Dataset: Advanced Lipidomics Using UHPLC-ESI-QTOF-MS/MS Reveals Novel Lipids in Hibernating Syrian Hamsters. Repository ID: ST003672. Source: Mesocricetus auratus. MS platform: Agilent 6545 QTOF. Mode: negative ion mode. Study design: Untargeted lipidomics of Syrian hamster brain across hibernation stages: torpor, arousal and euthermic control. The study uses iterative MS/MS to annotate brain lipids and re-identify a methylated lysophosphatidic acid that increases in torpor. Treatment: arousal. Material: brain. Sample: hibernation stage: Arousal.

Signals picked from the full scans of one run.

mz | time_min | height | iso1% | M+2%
918.668 | 11.73 | 2.6e3 | 54 | -
519.349 | 11.73 | 2.3e3 | 38 | -
878.587 | 11.73 | 1.8e3 | 51 | -
934.664 | 11.73 | 1.8e3 | 59 | -
675.022 | 11.73 | 1.6e3 | - | -
180.974 | 11.73 | 1.5e3 | - | -
445.254 | 11.73 | 1.3e3 | - | -
345.014 | 11.73 | 1.2e3 | - | -
644.539 | 11.73 | 1.2e3 | - | -
518.384 | 11.73 | 1.1e3 | - | -
676.545 | 11.73 | 1.0e3 | - | -
359.029 | 11.73 | 9.5e2 | - | -
799.012 | 11.73 | 9.2e2 | - | -
655.562 | 11.73 | 8.8e2 | - | -
634.366 | 11.73 | 8.0e2 | - | -
611.274 | 11.73 | 7.3e2 | - | -
954.673 | 11.73 | 7.0e2 | - | -
511.016 | 11.74 | 3.4e3 | - | -
593.019 | 11.74 | 2.9e3 | - | -
659.480 | 11.74 | 2.2e3 | 49 | -
325.310 | 11.74 | 2.1e3 | - | -
704.572 | 11.74 | 1.9e3 | - | -
608.561 | 11.74 | 1.9e3 | - | -
447.269 | 11.74 | 1.6e3 | - | -
119.923 | 11.74 | 1.6e3 | - | -
213.185 | 11.74 | 1.1e3 | - | -
1057.660 | 11.74 | 9.8e2 | - | -
551.009 | 11.74 | 9.5e2 | - | -
521.274 | 11.75 | 4.1e3 | - | -
968.596 | 11.75 | 2.8e3 | 60 | -
723.577 | 11.75 | 2.6e3 | 51 | -
793.559 | 11.75 | 2.5e3 | - | -
312.297 | 11.75 | 1.6e3 | - | -
429.013 | 11.75 | 1.6e3 | - | -
671.557 | 11.75 | 1.6e3 | - | -
143.990 | 11.75 | 1.4e3 | - | -
1050.598 | 11.75 | 1.4e3 | 69 | -
668.585 | 11.75 | 1.3e3 | - | -
441.032 | 11.75 | 1.1e3 | - | -
444.260 | 11.75 | 1.1e3 | - | -
366.270 | 11.75 | 1.1e3 | - | -
665.534 | 11.75 | 1.1e3 | - | -
520.280 | 11.75 | 9.8e2 | - | -
751.568 | 11.75 | 9.7e2 | - | -
557.344 | 11.75 | 9.1e2 | - | -
265.007 | 11.75 | 8.6e2 | - | -
1132.600 | 11.75 | 7.9e2 | - | -
939.672 | 11.75 | 7.6e2 | - | -
507.477 | 11.75 | 7.6e2 | - | -
820.581 | 11.76 | 4.0e3 | 51 | 23
766.574 | 11.76 | 1.7e3 | 57 | -
102.974 | 11.76 | 1.2e3 | - | -
407.186 | 11.76 | 1.1e3 | - | -
715.551 | 11.76 | 1.0e3 | - | -
916.566 | 11.76 | 9.9e2 | - | -
828.655 | 11.76 | 1.8e3 | 55 | -
628.320 | 11.76 | 1.2e3 | - | -
871.576 | 11.76 | 1.1e3 | - | -
1000.539 | 11.76 | 9.0e2 | - | -
960.587 | 11.76 | 8.1e2 | - | -
835.566 | 11.76 | 8.1e2 | - | -
223.081 | 11.76 | 7.4e2 | - | -
857.649 | 11.77 | 4.1e3 | - | -
1106.586 | 11.77 | 3.7e3 | 65 | 27
794.649 | 11.77 | 3.1e3 | 49 | -
565.438 | 11.77 | 2.6e3 | 43 | 34
863.555 | 11.77 | 2.1e3 | - | -
1188.589 | 11.77 | 1.7e3 | 62 | -
116.972 | 11.77 | 1.4e3 | - | -
936.674 | 11.77 | 1.4e3 | 66 | -
568.298 | 11.77 | 1.2e3 | - | -
792.324 | 11.77 | 1.2e3 | - | -
833.630 | 11.77 | 1.2e3 | - | -
814.307 | 11.77 | 1.1e3 | - | -
678.602 | 11.77 | 8.4e2 | - | -
876.559 | 11.77 | 8.3e2 | - | -
945.588 | 11.77 | 7.9e2 | - | -
325.148 | 11.77 | 7.5e2 | - | -
830.626 | 11.78 | 5.4e3 | 70 | -
685.496 | 11.78 | 3.4e3 | 50 | 41
904.654 | 11.78 | 3.3e3 | 49 | -
819.577 | 11.78 | 2.9e3 | - | -
650.301 | 11.78 | 2.6e3 | 36 | -
836.535 | 11.78 | 2.5e3 | 56 | -
887.697 | 11.78 | 1.9e3 | - | -
732.304 | 11.78 | 1.8e3 | - | -
918.537 | 11.78 | 1.3e3 | 68 | -
134.893 | 11.78 | 1.3e3 | - | -
710.322 | 11.78 | 1.1e3 | - | -
958.567 | 11.78 | 1.1e3 | - | -
945.555 | 11.78 | 1.0e3 | - | -
864.654 | 11.78 | 1.0e3 | - | -
759.498 | 11.78 | 9.9e2 | - | -
309.221 | 11.78 | 8.6e2 | - | -
699.478 | 11.79 | 2.4e3 | 70 | -
419.238 | 11.79 | 1.3e3 | - | -
102.931 | 11.79 | 1.1e3 | - | -
807.603 | 11.79 | 9.7e2 | - | -
1230.576 | 11.79 | 9.2e2 | - | -
526.989 | 11.79 | 9.1e2 | - | -
